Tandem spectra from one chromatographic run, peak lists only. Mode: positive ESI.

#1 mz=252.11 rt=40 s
Tall, 50-100% | 206.0332
Medium, 15-50% | 132.0654,146.0810,178.0383,181.9799,188.0230,211.9894,229.9993,234.0280
Short, 0-15% | 59.0493,84.9595,98.9840,104.0703,125.9527,142.0476,160.0275,164.9529,167.9640,169.9599,172.9784,182.0326,187.9703,197.1164,207.9935,224.0438,233.0787,233.9498,233.9716

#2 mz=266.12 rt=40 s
Tall, 50-100% | 84.9597,164.0494,206.0342,207.0186,222.0097,242.9143,260.9242
Medium, 15-50% | 73.0282,89.0595,100.0756,178.0383,182.0603,198.9237,200.0765,207.0363,207.9157,216.9350,219.0913,223.0069,225.9653,249.1034,261.9261
Short, 0-15% | 104.0704,133.0854,180.9289,201.0786,224.9714,243.9119

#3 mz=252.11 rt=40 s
Tall, 50-100% | 206.0333
Medium, 15-50% | 104.0703,132.0656,146.0814,172.9787,178.0386,181.9786,188.0223,211.9894,230.0000,234.0282
Short, 0-15% | 59.0492,95.0851,105.9629,125.9528,137.9524,149.9526,160.0280,164.9521,167.9639,169.9598,174.9836,187.9713,196.0497,207.9940,210.0271,224.0446,233.0775

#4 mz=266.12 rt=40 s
Tall, 50-100% | 84.9596,206.0331,207.0189,242.9135,260.9248
Medium, 15-50% | 73.0283,89.0595,133.0855,164.0492,200.0770,201.0787,216.9351,219.0909,222.0097,223.0063,261.9256
Short, 0-15% | 95.0852,102.9704,178.0389,180.9289,198.9250,206.9173,207.0366,215.9223,220.9064,225.9640,232.9309,243.9133

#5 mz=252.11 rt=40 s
Tall, 50-100% | 206.0333
Medium, 15-50% | 132.0653,178.0378,181.9788,188.0230,211.9896,229.9998
Short, 0-15% | 57.0701,59.0492,81.0696,104.0706,125.9528,146.0809,160.0280,167.9638,169.9601,172.9786,174.9844,190.9967,207.0367,207.9925,210.0258,224.0435,233.9705,233.9931,234.0288,235.0054

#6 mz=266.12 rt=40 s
Tall, 50-100% | 206.0334,242.9139,260.9240
Medium, 15-50% | 73.0283,84.9595,89.0595,100.0755,164.0496,178.0390,180.9288,198.9243,200.0763,207.0185,207.0360,216.9365,219.0916,222.0105,223.0058
Short, 0-15% | 57.0700,107.0602,133.0858,207.9157,209.1170,215.9217,224.0435,232.9300,235.9879,261.9259

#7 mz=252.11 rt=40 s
Tall, 50-100% | 206.0332
Medium, 15-50% | 125.9522,132.0652,178.0384,181.9786,188.0232,211.9893,229.9992
Short, 0-15% | 59.0492,104.0704,105.9632,146.0809,160.0283,164.9521,167.9641,169.9601,172.9784,182.9623,187.9709,190.9975,210.0271,216.0181,224.0444,233.0790,234.0287,235.0051

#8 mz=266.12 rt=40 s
Tall, 50-100% | 206.0334,222.0097,242.9136,260.9239
Medium, 15-50% | 84.9594,89.0594,164.0498,178.0388,198.9246,200.0766,207.0189,207.9162,216.9351,223.0050,232.9292,261.9261
Short, 0-15% | 100.0754,107.0603,123.0801,133.0853,180.9289,201.0777,207.0374,209.1163,217.9357,219.0923,226.0043,243.9133

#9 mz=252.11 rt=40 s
Tall, 50-100% | 206.0333
Medium, 15-50% | 125.9528,132.0652,178.0386,181.9784,188.0234,211.9891,229.9994,234.0276
Short, 0-15% | 59.0492,84.9596,104.0705,123.0802,125.9702,137.9527,146.0811,149.9522,164.9528,167.9639,169.9602,174.9849,182.9631,187.9714,190.9966,207.0365,207.9929,210.0260,224.0444

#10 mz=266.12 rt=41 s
Tall, 50-100% | 206.0333,216.9371,222.0094,223.0063,242.9132,260.9238
Medium, 15-50% | 73.0282,84.9593,89.0594,133.0858,164.0495,178.0386,198.9245,200.0756,207.0185,207.9160,215.9222,219.0920,232.9293,235.9897,261.9257
Short, 0-15% | 100.0754,107.0600,201.0795,207.0370,217.9351,224.0432,226.0052

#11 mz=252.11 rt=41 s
Tall, 50-100% | 206.0333
Medium, 15-50% | 125.9525,132.0657,169.9600,178.0384,181.9787,188.0226,211.9895,229.9996
Short, 0-15% | 59.0491,104.0706,121.9576,125.9702,137.9524,146.0808,149.9525,160.0278,167.9636,182.9629,187.9707,190.9967,210.0258,211.9708,224.0442,234.0286

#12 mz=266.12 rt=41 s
Tall, 50-100% | 200.0763,206.0334,216.9369,222.0096,223.0062,242.9138,260.9242
Medium, 15-50% | 84.9595,89.0596,100.0755,164.0496,178.0389,198.9232,201.0777,207.0183,219.0914,224.0442,235.9891,261.9258
Short, 0-15% | 73.0281,105.9627,107.0600,179.9305,180.9288,207.0354,217.9359,232.9299,243.9124

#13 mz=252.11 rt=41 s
Tall, 50-100% | 206.0333,211.9886
Medium, 15-50% | 125.9528,132.0653,169.9595,178.0383,181.9784,188.0222,229.9997,234.0279
Short, 0-15% | 59.0491,84.9597,104.0704,105.9629,121.9575,137.9529,146.0812,149.9525,160.0275,164.9524,167.9636,172.9783,182.0311,182.9623,187.9703,210.0266,211.9700,224.0432

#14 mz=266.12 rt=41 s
Tall, 50-100% | 206.0330,216.9366,222.0097,223.0056,242.9138,260.9246
Medium, 15-50% | 73.0282,84.9596,89.0596,107.0603,164.0495,178.0383,198.9249,200.0762,207.0180,207.0367,217.9365,219.0919,235.9890,243.9136,261.9258
Short, 0-15% | 57.0700,100.0755,179.9306,180.9286,181.9950,207.9156,232.9297

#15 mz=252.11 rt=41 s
Tall, 50-100% | 206.0333,211.9888,229.9995
Medium, 15-50% | 104.0704,125.9530,178.0381,181.9786,188.0225
Short, 0-15% | 57.0700,59.0492,105.9629,132.0652,137.9525,146.0811,149.9527,160.0284,164.9525,165.9844,167.9634,169.9597,182.9633,187.9704,190.9972,207.9931,210.0261,224.0441,234.0270,235.0056

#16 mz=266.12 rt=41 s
Tall, 50-100% | 206.0332,222.0097,223.0057,242.9135,260.9244
Medium, 15-50% | 73.0283,84.9594,89.0594,100.0753,164.0495,178.0387,198.9252,200.0764,207.0188,216.9379,219.0909,232.9301,235.9880,243.9141,261.9259
Short, 0-15% | 57.0700,107.0602,180.9283,201.0786,215.9223,216.9176,217.9358,226.0039

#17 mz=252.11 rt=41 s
Tall, 50-100% | 206.0333,211.9892,229.9997
Medium, 15-50% | 125.9529,169.9598,178.0385,181.9784,188.0225
Short, 0-15% | 59.0492,104.0703,121.9577,125.9704,132.0653,137.9526,146.0809,160.0282,164.9521,167.9636,174.9844,182.9631,187.9704,190.9974,207.9931,211.9561,216.0173,224.0442,234.0282,235.0055

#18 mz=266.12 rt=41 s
Tall, 50-100% | 206.0335,216.9369,222.0095,223.0059,242.9133,260.9238
Medium, 15-50% | 73.0283,84.9596,89.0595,100.0756,107.0603,164.0499,178.0386,180.9291,198.9243,200.0763,201.0779,207.0195,226.0042,232.9296,235.9895,243.9127,261.9259
Short, 0-15% | 95.0850,206.9174,207.0373,216.9174,219.0916

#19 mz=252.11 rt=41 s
Tall, 50-100% | 206.0333,211.9890,229.9995
Medium, 15-50% | 104.0704,125.9524,169.9599,178.0385,181.9785,187.9700,188.0227,224.0444,234.0279
Short, 0-15% | 59.0492,105.9628,125.9701,132.0654,134.0810,137.9526,146.0813,164.9527,167.9636,174.9843,182.9623,190.9970,196.0491,207.9936,210.0267,235.0056

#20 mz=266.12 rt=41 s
Tall, 50-100% | 206.0328,216.9353,222.0093,223.0058,242.9136,260.9240
Medium, 15-50% | 84.9596,89.0594,107.0601,133.0854,164.0496,178.0386,198.9245,200.0766,201.0787,207.0177,207.9151,215.9230,219.0911,232.9302,235.9893,243.9148,243.9958,261.9254
Short, 0-15% | 69.0698,194.0148,217.9359,218.0877

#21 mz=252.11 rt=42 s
Tall, 50-100% | 206.0332,211.9891
Medium, 15-50% | 125.9527,169.9598,178.0381,181.9787,188.0229,229.9997
Short, 0-15% | 59.0492,104.0706,105.9629,132.0654,137.9525,146.0808,149.9526,160.0284,164.9521,167.9634,174.9847,182.9625,187.9705,190.9978,209.9742,210.0261,216.0174,224.0436,234.0283,235.0057

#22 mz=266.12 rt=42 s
Tall, 50-100% | 200.0769,206.0335,216.9358,222.0097,223.0060,242.9132,260.9244
Medium, 15-50% | 73.0282,84.9596,89.0595,100.0756,107.0600,164.0496,178.0387,198.9247,217.9355,226.0043,232.9303,235.9892,243.9153,261.9257
Short, 0-15% | 160.0281,162.0606,180.9286,201.0798,215.9237,219.0912,224.0441

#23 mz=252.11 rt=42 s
Tall, 50-100% | 206.0332,211.9892
Medium, 15-50% | 104.0703,125.9528,169.9599,178.0384,181.9787,188.0223,229.9996
Short, 0-15% | 121.9572,125.9702,132.0654,137.9524,146.0808,149.9528,164.9524,167.9635,167.9997,174.9846,182.9624,187.9702,189.0005,190.0049,190.9973,207.9933,224.0443,234.0287,235.0048

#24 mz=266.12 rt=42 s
Tall, 50-100% | 206.0333,216.9356,222.0098,223.0060,242.9135,260.9245
Medium, 15-50% | 89.0594,107.0604,164.0499,178.0384,198.9242,200.0762,207.0187,219.0911,235.9890,243.9150,243.9953,261.9258
Short, 0-15% | 84.9596,100.0755,133.0854,201.0792,206.9167,207.0361,214.9186,217.9362,226.0038,232.9294

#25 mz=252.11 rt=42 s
Tall, 50-100% | 206.0333,211.9893,229.9998
Medium, 15-50% | 125.9526,169.9600,178.0387,181.9786,188.0230
Short, 0-15% | 59.0492,104.0706,105.9628,121.9578,125.9706,134.0810,137.9524,146.0810,160.0279,164.9520,167.9639,167.9800,174.9843,182.9631,187.9710,193.9795,210.0265,224.0439,234.0292,235.0057

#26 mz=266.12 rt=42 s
Tall, 50-100% | 206.0333,222.0095,223.0063,242.9137,260.9243
Medium, 15-50% | 73.0283,84.9596,100.0755,107.0601,164.0494,178.0392,198.9241,199.9254,200.0764,201.0784,216.9360,219.0907,226.0047,232.9300,235.9895,243.9151,261.9260
Short, 0-15% | 89.0594,99.0438,162.0612,207.0190,207.0365,207.9160

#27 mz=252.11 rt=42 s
Tall, 50-100% | 206.0331,211.9892,229.9999
Medium, 15-50% | 125.9526,169.9598,178.0384,181.9787,187.9705,188.0228
Short, 0-15% | 84.9596,104.0704,123.0801,125.9705,132.0654,134.0814,137.9527,146.0811,160.0280,164.9526,167.9634,174.9843,182.9636,190.9961,210.0264,216.0175,224.0435,234.0278,235.0052

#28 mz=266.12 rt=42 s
Tall, 50-100% | 206.0334,216.9364,222.0098,223.0061,242.9135,260.9242
Medium, 15-50% | 84.9595,89.0596,100.0755,164.0500,178.0384,181.9944,198.9242,200.0767,201.0786,217.9355,219.0909,226.0040,232.9296,235.9893,243.9138,261.9248
Short, 0-15% | 73.0282,107.0602,207.0190,214.9190,218.0871,243.9963

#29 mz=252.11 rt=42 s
Tall, 50-100% | 206.0332,211.9890
Medium, 15-50% | 125.9527,169.9594,178.0383,181.9786,188.0225,229.9996
Short, 0-15% | 59.0494,104.0702,125.9702,132.0651,134.0811,137.9525,146.0806,149.9527,160.0281,164.9522,167.9640,174.9844,182.9630,187.9705,190.9968,210.0263,224.0441,233.9957,234.0275,235.0052

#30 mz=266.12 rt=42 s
Tall, 50-100% | 206.0332,216.9359,222.0096,242.9136,260.9244
Medium, 15-50% | 84.9595,89.0595,178.0383,198.9237,200.0768,223.0058,232.9291,243.9145,261.9244
Short, 0-15% | 73.0283,107.0602,133.0858,162.0612,164.0497,201.0786,207.0371,214.9194,215.9217,217.9355,218.0872,219.0917,226.0038,235.9885

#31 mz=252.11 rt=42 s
Tall, 50-100% | 206.0332
Medium, 15-50% | 125.9527,169.9600,178.0380,181.9789,188.0228,211.9891,229.9999
Short, 0-15% | 59.0492,84.9597,104.0704,132.0653,134.0810,137.9525,160.0281,164.9519,167.9636,182.0313,182.9622,187.9701,190.9965,207.0369,210.0263,224.0059,224.0433,233.9950,234.0279,235.0052

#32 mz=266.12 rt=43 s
Tall, 50-100% | 206.0333,216.9356,222.0099,223.0062,242.9138,260.9242
Medium, 15-50% | 84.9596,89.0593,164.0498,178.0384,198.9240,200.0765,201.0794,217.9361,232.9294,235.9890,243.9138,261.9258
Short, 0-15% | 73.0281,107.0601,199.9252,202.0746,207.0183,214.9197,215.9227,218.0870,219.0902,226.0043

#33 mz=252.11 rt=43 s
Tall, 50-100% | 206.0332
Medium, 15-50% | 169.9598,178.0380,181.9787,188.0225,211.9892,229.9998,234.0280
Short, 0-15% | 59.0491,104.0706,125.9527,132.0654,137.9527,146.0811,160.0282,167.9634,174.9848,182.0312,182.9629,184.9082,187.9705,190.9968,207.0368,210.0256,224.0436

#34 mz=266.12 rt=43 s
Tall, 50-100% | 206.0333,216.9359,222.0100,242.9136,260.9244
Medium, 15-50% | 84.9596,89.0597,164.0496,178.0388,198.9240,200.0763,201.0787,223.0059,232.9295,235.9891,243.9138,261.9255
Short, 0-15% | 100.0756,107.0602,162.0608,207.0184,207.0370,207.9156,214.9188,217.9360,218.0875,219.0907,224.0441

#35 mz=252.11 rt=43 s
Tall, 50-100% | 206.0332
Medium, 15-50% | 178.0384,181.9788,188.0224,211.9894,229.9996
Short, 0-15% | 59.0494,104.0703,125.9529,125.9707,132.0655,134.0812,137.9532,146.0810,149.9530,158.0129,160.0282,167.9644,169.9604,174.9846,182.0319,187.9710,190.9972,210.0263,216.0184,224.0433,234.0284,235.0065

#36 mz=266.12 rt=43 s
Tall, 50-100% | 200.0762,206.0332,216.9359,242.9136,260.9240
Medium, 15-50% | 73.0282,84.9595,178.0388,198.9240,201.0778,207.0183,207.0372,217.9359,222.0100,223.0056,232.9302,243.9136,261.9250
Short, 0-15% | 89.0594,107.0600,162.0605,164.0496,214.9185,218.0869,224.0077,224.0437,226.0042,235.9894

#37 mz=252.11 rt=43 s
Tall, 50-100% | 206.0332
Medium, 15-50% | 178.0384,181.9785,188.0225,211.9889,229.9995
Short, 0-15% | 84.9596,104.0705,125.9528,125.9704,132.0654,137.9526,146.0809,158.0123,160.0279,167.9636,169.9591,182.0314,182.9631,187.9712,190.9969,196.0491,207.9930,210.0261,216.0181,224.0434,234.0278,235.0056

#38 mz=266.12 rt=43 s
Tall, 50-100% | 200.0764,206.0331,216.9356,242.9138,260.9243
Medium, 15-50% | 84.9595,89.0593,164.0493,178.0383,198.9241,201.0784,217.9356,222.0096,223.0055,232.9291,243.9133,261.9261
Short, 0-15% | 73.0281,196.0488,199.9245,207.0179,207.0368,214.9195,215.9220,219.0903,224.0439,226.0040,237.9077

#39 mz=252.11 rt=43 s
Tall, 50-100% | 206.0332
Medium, 15-50% | 178.0384,181.9784,188.0225,211.9891,229.9987
Short, 0-15% | 59.0492,84.9596,104.0703,125.9526,132.0654,134.0808,146.0809,158.0123,160.0276,167.9635,169.9599,182.0309,182.9624,190.9964,196.0491,207.0366,207.9932,210.0256,216.0179,224.0064,224.0427,234.0280

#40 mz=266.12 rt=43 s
Tall, 50-100% | 206.0333,216.9350,242.9137,260.9241
Medium, 15-50% | 84.9596,89.0595,178.0382,198.9241,200.0763,201.0789,207.0181,207.0368,222.0111,223.0054,232.9299,243.9144,261.9254
Short, 0-15% | 73.0282,100.0756,102.9699,107.0602,164.0495,202.0748,217.9358,219.0916,220.9045,224.0440,248.8613

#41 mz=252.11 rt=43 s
Tall, 50-100% | 206.0333
Medium, 15-50% | 178.0383,188.0225,211.9890,229.9997
Short, 0-15% | 84.9596,104.0705,125.9528,132.0653,134.0810,137.9524,146.0809,160.0278,161.0296,169.9600,181.9791,182.0317,196.0494,207.0367,207.9924,210.0259,216.0177,224.0071,224.0436,234.0281

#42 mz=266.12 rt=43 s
Tall, 50-100% | 206.0332,216.9352,242.9136,260.9242
Medium, 15-50% | 84.9596,178.0384,198.9240,200.0764,201.0779,207.0374,222.0101,232.9290,243.9146,261.9254
Short, 0-15% | 73.0283,89.0596,100.0754,102.9699,162.0613,164.0499,202.0752,207.0187,214.9187,217.9356,218.0870,219.0909,223.0062,224.0446

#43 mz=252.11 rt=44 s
Tall, 50-100% | 206.0332
Medium, 15-50% | 178.0383,188.0228,234.0278
Short, 0-15% | 84.9596,132.0657,160.0274,169.9602,181.9785,182.0312,196.0496,207.0368,207.9923,210.0260,211.9892,224.0439,229.9993

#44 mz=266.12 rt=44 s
Tall, 50-100% | 206.0335,242.9138,260.9243
Medium, 15-50% | 84.9596,178.0386,198.9243,200.0764,201.0788,216.9349,217.9360,220.9065,243.9143,261.9251
Short, 0-15% | 89.0595,102.9699,133.0859,164.0494,202.0743,207.0360,219.0910,219.9845,220.9812,223.0064,224.0441,226.0025,232.9301,237.9079,248.8632

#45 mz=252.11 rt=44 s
Tall, 50-100% | 206.0333
Medium, 15-50% | 178.0383,188.0225,234.0278
Short, 0-15% | 59.0492,84.9596,104.0704,132.0657,142.0473,146.0811,158.0125,160.0279,181.9787,182.0311,196.0495,207.0367,207.9924,210.0265,211.9894,216.0183,224.0437,230.0002

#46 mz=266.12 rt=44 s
Tall, 50-100% | 84.9596,206.0332,216.9344,242.9139,260.9246
Medium, 15-50% | 178.0382,198.9242,200.0766,201.0782,207.0356,219.9849,220.9801,232.9287,248.8629,261.9247
Short, 0-15% | 144.0629,164.0494,196.0492,202.0742,207.0185,217.9358,218.9839,219.0898,220.9058,222.0100,224.0442,237.9079,243.9142

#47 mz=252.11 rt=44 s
Tall, 50-100% | 206.0332
Medium, 15-50% | 178.0383,188.0228
Short, 0-15% | 59.0492,84.9595,104.0702,132.0652,142.0471,146.0811,148.9185,160.0278,181.9789,182.0313,196.0492,207.0366,207.9921,210.0262,211.9892,216.0172,224.0433,229.9995,232.9285,233.9704,234.0276

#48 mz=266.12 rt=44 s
Tall, 50-100% | 206.0334,260.9240
Medium, 15-50% | 84.9596,144.0633,178.0386,198.9239,200.0766,201.0780,207.0372,216.9346,219.9832,220.9811,224.0428,242.9132,261.9259
Short, 0-15% | 89.0595,102.9702,164.0496,196.0497,207.0183,214.9186,218.0871,218.9833,219.0911,232.9301,237.9080,243.9157,248.8628

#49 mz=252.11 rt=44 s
Tall, 50-100% | 206.0332
Medium, 15-50% | 142.0471,178.0383,188.0226,207.9920,233.9715
Short, 0-15% | 59.0492,84.9595,104.0702,146.0810,148.9186,158.0120,160.0277,161.0299,182.0313,196.0490,207.0364,210.0257,224.0435,229.9994,234.0280

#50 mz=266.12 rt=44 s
Tall, 50-100% | 200.0765,206.0332,260.9243
Medium, 15-50% | 84.9596,144.0629,162.0609,164.0492,178.0385,198.9244,201.0780,207.0371,216.9345,219.9849,220.9819,237.9078,242.9135
Short, 0-15% | 89.0596,100.0758,196.0494,202.0749,207.0186,218.0872,218.9834,219.0913,222.0100,224.0439,243.9153,261.9247

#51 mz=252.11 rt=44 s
Tall, 50-100% | 206.0333
Medium, 15-50% | 142.0472,148.9187,178.0384,188.0229,207.9919,233.9710
Short, 0-15% | 79.0152,104.0702,160.0276,166.9294,196.0488,203.9603,207.0365,210.0263,211.9883,224.0435,234.0277

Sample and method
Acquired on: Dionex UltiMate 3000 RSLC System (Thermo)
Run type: blank
Title: MetaboLights MTBLS276 - GNPS "Diversity in DNA: Identification of methylated deoxyadenosines in higher eukaryotes"
